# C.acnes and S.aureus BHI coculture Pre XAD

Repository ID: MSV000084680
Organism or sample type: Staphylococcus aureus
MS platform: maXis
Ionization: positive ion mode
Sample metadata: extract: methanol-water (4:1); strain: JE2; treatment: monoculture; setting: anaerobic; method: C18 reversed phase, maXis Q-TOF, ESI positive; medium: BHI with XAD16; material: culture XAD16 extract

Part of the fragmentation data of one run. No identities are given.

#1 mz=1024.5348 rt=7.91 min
245.1125|73  295.1682|100  355.1653|22  392.2167|69  393.2231|17  455.2644|16  511.2869|25  539.2813|79  540.2876|24  583.3194|60  584.3267|25  652.3710|57  653.3675|35  780.4351|28

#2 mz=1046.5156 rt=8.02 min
132.1019|5  173.0872|6  229.1493|6  245.1059|6  303.9840|5  344.1787|5  477.1914|5  539.2927|6  653.2769|5  767.2753|4  772.9647|5  787.1474|4  849.4145|6  1046.5143|100

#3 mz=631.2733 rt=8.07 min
133.0889|8  183.0933|8  183.1472|7  184.0742|18  185.0887|8  191.1351|7  223.0736|14  229.0961|100  230.1038|10  255.1483|10  257.0931|7  258.1082|21  352.2303|8  571.2457|11

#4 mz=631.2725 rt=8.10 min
147.0757|11  183.0903|20  184.0758|42  188.0695|11  215.1385|8  223.0678|7  229.0964|100  229.1473|6  230.1011|8  241.0830|8  255.1535|8  258.1074|13  276.1187|7  283.1433|11

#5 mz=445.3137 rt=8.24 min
123.0546|6  125.0587|6  140.1438|6  142.0823|9  147.0760|6  159.0933|8  166.0864|6  188.1440|11  247.1110|6  285.1756|7  311.2918|6  429.2545|8  443.2606|8  445.3139|100

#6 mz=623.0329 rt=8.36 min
289.9445|8  331.9537|11  351.9596|10  393.9724|22  413.9760|16  415.9729|13  455.9881|21  457.9852|7  475.9943|22  477.9891|40  540.0063|100  541.0082|11  558.0162|35  623.0321|97

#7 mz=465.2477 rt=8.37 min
97.0642|7  130.0395|5  136.1090|5  155.1559|6  209.0390|6  217.1207|9  222.1038|6  253.1031|6  254.0915|5  311.2707|5  311.3037|14  328.3173|6  368.3445|22  465.2459|100

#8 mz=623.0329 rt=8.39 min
289.9417|9  331.9545|11  351.9604|11  393.9703|23  413.9753|15  415.9725|15  455.9879|21  457.9845|7  475.9928|24  477.9895|42  540.0065|100  541.0062|12  558.0175|27  623.0330|85

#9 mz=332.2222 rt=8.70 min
180.0998|3  202.0835|3  207.1228|3  244.1710|5  255.2302|3  258.1456|7  258.1873|3  286.2144|41  287.2191|3  299.1875|3  314.2098|100  315.2126|26  316.2199|4  332.2185|22

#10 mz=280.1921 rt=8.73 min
120.0815|14  121.0266|6  149.0226|100  150.0269|10  151.1125|5  203.1429|6  219.0479|6  224.1270|60  225.1323|12  233.0711|12  235.1448|5  251.0730|7  253.0549|6  280.1917|23

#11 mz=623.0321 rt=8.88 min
289.9424|7  331.9543|12  351.9607|7  393.9698|23  413.9765|12  415.9708|13  455.9869|21  457.9849|7  475.9926|20  477.9881|40  540.0054|100  541.0087|12  558.0159|34  623.0311|99

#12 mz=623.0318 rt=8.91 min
289.9437|7  331.9516|10  351.9608|9  393.9717|21  413.9770|13  415.9713|12  455.9869|19  457.9826|6  475.9944|20  477.9884|38  540.0068|100  541.0110|10  558.0173|31  623.0316|76

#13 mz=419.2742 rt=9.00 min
142.0579|12  149.0631|7  181.0817|6  182.9898|7  220.1556|6  225.1388|6  233.9909|6  234.1163|6  299.2569|8  301.1260|6  321.1454|7  381.2863|11  382.2854|8  419.2787|100

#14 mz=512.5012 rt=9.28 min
102.0921|4  109.0975|4  130.0648|4  228.2301|8  256.2629|100  257.2652|15  274.2743|12  283.2628|84  284.2664|13  311.2971|7  331.2137|3  447.3129|3  505.3290|4  512.5024|47

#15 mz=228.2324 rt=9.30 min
125.0827|5  148.0865|17  149.0827|7  155.0629|4  159.0970|5  160.0846|8  168.0586|5  182.1010|8  183.0920|100  184.0934|7  188.0057|4  188.0913|6  189.0877|7  228.2319|56

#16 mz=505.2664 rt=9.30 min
123.1157|8  124.1123|13  136.0526|100  137.0536|7  138.0492|36  162.0673|3  218.1283|3  276.1603|6  461.2698|4  485.3121|5  486.3013|4  487.3075|3  503.3805|6  505.2663|5

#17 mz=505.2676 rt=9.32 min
123.1146|4  124.1136|13  136.0524|100  137.0572|5  138.0490|25  162.0666|7  206.0768|3  218.1331|11  230.1547|5  336.1805|3  444.3539|4  448.3055|3  485.3063|6  503.2884|3

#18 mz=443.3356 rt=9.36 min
133.0961|3  167.0041|3  185.0688|7  197.1492|3  213.0638|9  223.1005|3  266.1279|15  267.1149|4  267.1359|4  292.1048|3  310.1244|9  310.2573|3  311.1230|6  443.3342|100

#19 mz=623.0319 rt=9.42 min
331.9542|12  351.9613|8  393.9698|22  395.9679|6  413.9777|12  415.9716|13  455.9885|19  457.9821|6  475.9944|22  477.9909|42  540.0070|100  541.0101|11  558.0169|38  623.0323|99

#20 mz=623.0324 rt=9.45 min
269.9378|6  289.9428|6  331.9546|13  351.9616|8  393.9711|22  413.9780|15  415.9732|14  455.9875|19  475.9937|22  477.9912|37  540.0071|100  541.0103|10  558.0175|35  623.0334|96

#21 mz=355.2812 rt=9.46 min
101.0487|5  109.1011|5  115.0560|8  119.0509|11  123.1180|5  133.0670|15  142.1582|5  143.0937|6  258.0605|5  294.1745|5  308.1454|5  309.1351|8  310.1279|7  355.2822|100

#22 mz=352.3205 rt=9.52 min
95.0854|41  105.0687|45  114.0952|46  142.1592|46  147.1198|49  149.1309|64  150.1375|42  168.1001|79  210.1900|57  237.1568|41  274.1277|65  306.1348|100  307.1669|57  319.3106|39

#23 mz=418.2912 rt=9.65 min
132.0611|6  147.1149|5  153.0518|7  172.9942|6  183.0660|6  234.1126|5  291.1735|8  306.1673|21  336.2242|8  373.1802|5  375.1673|5  381.2851|11  382.2943|5  418.2928|100

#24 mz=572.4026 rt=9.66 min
115.0777|37  117.0893|39  132.0993|26  233.1733|56  271.2637|33  284.2903|28  313.1975|47  389.2493|63  446.2856|25  447.2941|71  449.3034|27  503.3207|37  505.3330|100  506.3464|35

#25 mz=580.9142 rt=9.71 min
117.0926|69  157.1245|25  175.1328|54  233.1771|39  291.2151|32  317.1897|23  331.2033|37  389.2457|100  390.2462|27  447.2890|71  505.3284|30  579.1430|28  579.2237|22  579.3573|31

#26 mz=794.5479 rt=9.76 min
130.0871|6  132.1019|23  439.2020|13  495.2642|92  496.2720|26  497.2845|6  551.3284|99  552.3301|25  553.3331|7  607.3889|100  608.3961|33  609.3950|7  663.4518|56  664.4568|33

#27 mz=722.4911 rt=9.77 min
439.2010|13  440.2112|5  495.2652|64  496.2683|18  497.2719|5  551.3287|66  552.3320|21  607.3911|47  608.3925|21  609.3925|3  663.4553|24  664.4567|10  685.4341|100  686.4371|6

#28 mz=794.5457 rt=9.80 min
132.1023|21  439.2050|9  495.2651|86  496.2709|20  497.2660|5  551.3283|99  552.3279|28  553.3328|6  607.3898|100  608.3926|45  609.3976|9  663.4526|65  664.4539|33  665.4564|9

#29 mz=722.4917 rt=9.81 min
439.2010|15  495.2644|81  496.2685|25  497.2714|3  551.3275|87  552.3303|29  553.3357|5  607.3899|62  608.3907|23  609.3959|5  663.4525|30  664.4548|15  685.4346|100  686.4373|6

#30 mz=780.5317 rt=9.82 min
118.0858|13  120.1008|6  439.2044|18  495.2661|65  496.2695|21  551.3272|100  552.3290|31  553.3300|5  607.3897|92  608.3929|39  609.3943|10  663.4537|62  664.4540|31  665.4634|12

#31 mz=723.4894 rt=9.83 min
439.2026|10  495.2661|53  496.2683|17  497.2730|4  551.3288|52  552.3320|18  553.3359|3  607.3910|38  608.3951|17  609.4009|3  663.4553|19  664.4561|10  685.4361|100  686.4396|25

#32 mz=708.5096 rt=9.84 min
197.1278|6  244.1276|23  366.2041|7  439.2029|22  440.2039|8  495.2644|81  496.2732|27  551.3274|100  552.3298|44  607.3907|85  608.3941|36  609.4045|6  663.4556|48  664.4559|17

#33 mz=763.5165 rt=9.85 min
98.0733|8  101.0716|100  102.0727|6  102.0922|22  103.0956|8  104.0723|12  229.1512|5  439.1815|5  495.2693|18  551.3317|16  552.3307|7  607.3893|11  608.3900|8  663.4553|11

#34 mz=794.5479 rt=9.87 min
132.1020|22  439.2017|11  440.2055|3  495.2647|72  496.2687|23  551.3281|99  552.3306|42  553.3318|6  607.3911|100  608.3948|42  609.3975|8  663.4530|56  664.4559|30  665.4633|5

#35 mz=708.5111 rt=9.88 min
244.1266|30  245.1332|5  259.1684|6  439.2027|8  495.2665|100  496.2703|25  551.3283|89  552.3267|20  553.3376|8  607.3900|77  608.3961|27  609.4023|5  663.4478|41  664.4606|26

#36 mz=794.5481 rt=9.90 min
132.1014|22  439.2030|9  495.2657|68  496.2683|18  497.2751|5  551.3282|100  552.3342|31  553.3343|6  607.3900|91  608.3950|48  609.3986|8  663.4542|61  664.4554|27  665.4590|6

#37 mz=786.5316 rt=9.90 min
120.1013|2  122.0712|3  122.0945|5  124.0866|100  125.0831|29  126.0858|2  495.2655|15  496.2637|5  551.3271|19  552.3326|8  607.3885|14  608.3967|6  663.4564|11  664.4618|5

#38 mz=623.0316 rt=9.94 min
289.9443|9  331.9542|13  351.9614|9  393.9709|24  413.9768|12  415.9742|13  455.9872|20  457.9839|7  475.9937|22  477.9884|37  540.0069|100  541.0082|11  558.0174|28  623.0322|96

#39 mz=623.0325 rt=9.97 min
289.9432|5  331.9538|8  351.9611|7  393.9701|17  413.9769|12  415.9719|9  455.9890|15  457.9800|7  475.9918|18  477.9888|36  540.0052|94  541.0061|9  558.0167|31  623.0303|100

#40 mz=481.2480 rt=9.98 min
121.0997|5  123.1084|4  133.1034|5  146.0951|3  167.1212|5  237.1174|5  275.0829|6  294.1612|4  400.2062|3  419.1683|3  425.1857|23  433.2101|5  479.2447|5  481.2470|100

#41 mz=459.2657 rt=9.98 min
110.0971|5  144.0848|5  147.1165|6  215.0461|6  263.0425|6  291.0779|100  292.0818|16  346.0176|5  347.1391|83  348.1449|15  403.2023|70  404.2048|16  457.3487|53

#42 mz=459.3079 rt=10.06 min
145.0994|2  161.0248|2  209.1642|2  341.2036|1  385.2164|1  415.1358|2  441.3769|2  457.3117|3  457.3514|21  459.3089|100

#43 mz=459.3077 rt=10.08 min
97.0676|1  175.1496|1  224.1261|1  255.1751|1  345.1904|1  347.1411|1  385.2535|1  416.1732|1  418.2031|1  457.3504|34  459.3083|100

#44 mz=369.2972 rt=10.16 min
105.0675|5  114.0904|6  129.0593|4  137.0582|5  147.0505|5  168.1087|4  171.1164|4  213.1629|6  263.2687|5  266.0579|4  299.0604|5  369.2994|100

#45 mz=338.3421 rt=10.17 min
114.0912|6  121.0982|5  149.1346|7  179.0849|5  193.0998|7  195.0868|6  196.1747|6  218.1041|5  224.1286|100  225.1336|26  226.1323|6  294.1651|8  336.1923|9  336.2543|21

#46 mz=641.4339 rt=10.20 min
175.1349|16  233.1749|14  234.1501|23  278.1346|17  280.1534|58  298.1657|17  371.2372|16  389.2585|16  447.2885|18  448.2946|14  477.3234|22  505.3386|15  506.3362|17  641.4354|100

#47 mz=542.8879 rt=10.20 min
157.1233|100  177.0874|24  215.1623|16  256.2639|51  258.1308|31  328.2112|15  370.2530|35  371.2378|13  429.2816|18  432.2303|15  482.3821|26  483.3917|13  540.3085|12  540.5381|22

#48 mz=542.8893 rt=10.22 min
157.1216|100  158.1304|25  177.0880|25  215.1635|25  256.2637|40  258.1430|33  284.2959|26  311.2929|27  353.2320|33  370.2660|36  371.2448|39  482.3768|72  483.3801|39  540.5364|67

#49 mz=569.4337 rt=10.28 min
157.1008|47  158.1044|6  163.1125|8  219.1749|28  220.1777|11  251.1446|22  283.2818|6  307.2068|30  308.2082|8  311.3128|6  363.2681|100  364.2742|35  513.3729|7  569.4331|70

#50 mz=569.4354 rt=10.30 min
157.1011|47  158.1084|6  219.1739|40  236.1208|9  251.1443|31  282.2772|6  307.2057|44  308.2102|11  311.3099|7  363.2683|100  364.2742|30  365.2693|6  513.3754|9  569.4364|73

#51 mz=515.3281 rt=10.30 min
127.1330|5  132.0993|9  215.0517|5  253.0971|5  274.2753|5  284.2675|5  291.0807|41  292.1019|5  347.1404|58  348.1447|8  403.2032|100  404.2057|13  459.2682|13  513.3890|5

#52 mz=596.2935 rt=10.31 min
177.1570|5  208.1336|7  221.0704|5  236.1269|8  254.1369|25  281.1171|7  285.0093|5  310.3115|25  311.3133|8  441.2183|5  497.2795|7  498.2821|6  537.3074|5  596.2906|100

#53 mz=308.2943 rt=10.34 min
95.0514|61  105.0726|50  109.1002|100  123.0836|50  133.0979|45  151.1418|42  161.1318|46  176.1075|79  188.0742|40  197.1131|39  205.1317|55  211.1326|60  264.1209|48  266.1328|49

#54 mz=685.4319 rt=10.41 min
101.0594|4  132.1006|4  148.0406|3  166.0972|3  178.1166|3  217.1950|3  225.1082|3  239.0569|3  241.0708|5  257.1234|3  281.1412|3  477.3179|4  478.3314|5  685.4347|100

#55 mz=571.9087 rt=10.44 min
115.0785|14  132.1012|12  157.1208|100  215.1646|37  255.1595|13  284.2958|14  353.2342|17  371.2434|33  429.2913|16  473.2822|17  563.3799|14  568.5662|23  569.4288|36  569.5726|20

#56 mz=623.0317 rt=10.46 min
289.9445|6  331.9543|10  351.9611|7  393.9702|22  413.9780|14  415.9726|14  455.9876|18  457.9818|5  475.9948|21  477.9893|37  540.0064|99  541.0095|12  558.0168|33  623.0322|100

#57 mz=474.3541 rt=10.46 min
139.0910|2  151.1069|2  155.0710|5  219.1018|2  250.1044|4  294.1711|2  361.2444|2  362.2317|39  363.2426|6  427.2188|2  432.2059|3  471.3630|14  472.3720|3  474.3562|100

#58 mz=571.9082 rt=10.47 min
115.0744|21  118.0881|30  119.0911|21  132.1014|63  157.1220|100  215.1611|31  228.1242|25  239.0535|21  283.2642|28  429.2873|29  568.5606|38  569.3152|21  569.4314|40  569.5671|31

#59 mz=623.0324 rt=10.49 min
289.9431|7  331.9536|13  351.9609|9  353.9544|5  393.9704|20  413.9776|14  415.9717|14  455.9867|20  475.9922|21  477.9893|38  540.0053|100  541.0090|11  558.0150|32  623.0309|91

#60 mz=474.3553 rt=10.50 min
145.0979|6  191.1116|5  197.0747|10  226.1496|5  231.1258|5  269.1913|7  294.1711|7  362.2292|35  363.2287|12  415.3213|5  432.2028|22  471.3641|40  472.3677|26  474.3539|100
